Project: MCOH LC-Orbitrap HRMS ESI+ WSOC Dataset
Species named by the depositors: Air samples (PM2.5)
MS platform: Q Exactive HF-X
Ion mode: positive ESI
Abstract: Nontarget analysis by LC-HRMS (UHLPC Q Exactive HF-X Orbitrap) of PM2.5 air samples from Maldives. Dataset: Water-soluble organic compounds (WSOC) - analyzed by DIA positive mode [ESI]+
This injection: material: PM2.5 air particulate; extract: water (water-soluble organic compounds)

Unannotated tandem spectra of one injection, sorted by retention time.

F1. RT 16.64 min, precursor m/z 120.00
strong (>30%): 98.987
medium (5-30%): 91.059 59.049 67.054 55.055 58.065 79.059 65.039 59.073 81.077 62.963 118.086 100.079 105.071 95.053 53.039 60.045
weak (<5%): 69.070

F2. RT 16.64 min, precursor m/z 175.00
strong (>30%): 163.054 115.054
medium (5-30%): 139.054 91.059 89.045 165.070 65.039 63.023 55.055 150.046 83.093 105.035 95.090 81.077 126.046 102.049 133.065 105.071

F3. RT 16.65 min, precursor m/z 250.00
strong (>30%): 113.034 244.093 69.992 200.066 182.056 98.987 70.029
medium (5-30%): 91.059 161.096 81.077 95.090 67.054 109.101 79.059 55.055 57.070 69.070 115.054

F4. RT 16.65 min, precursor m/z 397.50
strong (>30%): 59.061 341.093
medium (5-30%): 91.059 65.039 152.062 342.097 165.070 86.103 77.041 186.149 55.054 81.077 67.054 79.059 69.070 347.119 105.071 95.090

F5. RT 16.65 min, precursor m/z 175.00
strong (>30%): 163.054 115.054 139.054
medium (5-30%): 89.045 65.039 91.059 63.023 165.070 83.093 55.055 150.046 81.077 138.993 95.090 126.046 105.071 102.049 133.065

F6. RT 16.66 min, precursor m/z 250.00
strong (>30%): 113.034 244.093 69.992 98.987 200.066 182.056
medium (5-30%): 70.029 91.059 81.077 161.096 95.090 67.054 57.070 109.101 55.055 69.070 79.059 65.039

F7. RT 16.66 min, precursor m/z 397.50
strong (>30%): 341.093 59.061
medium (5-30%): 91.059 65.039 152.062 342.097 165.070 86.103 186.149 77.041 79.059 81.077 55.054 69.070 67.054 347.119 214.144 105.071

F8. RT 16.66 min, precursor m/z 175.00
strong (>30%): 163.054 115.054 65.039 149.023 63.023 163.039
medium (5-30%): 139.054 91.059 121.028 89.045 165.070 55.055 81.077 95.090 79.059 83.093 121.039 95.053

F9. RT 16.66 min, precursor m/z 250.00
strong (>30%): 113.034 244.093 69.992 98.987 200.066 182.056 149.023 57.070 70.029
medium (5-30%): 81.077 95.090 91.059 109.101 55.054 71.086 65.039 67.054 69.070

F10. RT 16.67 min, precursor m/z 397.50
strong (>30%): 59.061 341.093
medium (5-30%): 91.059 65.039 152.062 342.097 165.070 86.103 186.149 81.077 77.041 79.059 55.055 67.054 214.144 69.070 95.090 105.071

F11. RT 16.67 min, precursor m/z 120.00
strong (>30%): 98.987 65.039
medium (5-30%): 91.059 59.049 67.054 58.065 55.054 62.963 79.059 93.038 59.073 81.077 118.086 53.002
weak (<5%): 111.044 50.015 100.079 53.039

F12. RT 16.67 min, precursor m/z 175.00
strong (>30%): 149.023 65.039 163.039 121.028 63.023 121.039 135.044
medium (5-30%): 163.054 133.028 51.023 115.054 95.053 79.059 53.039 105.046 91.059 93.038 150.027
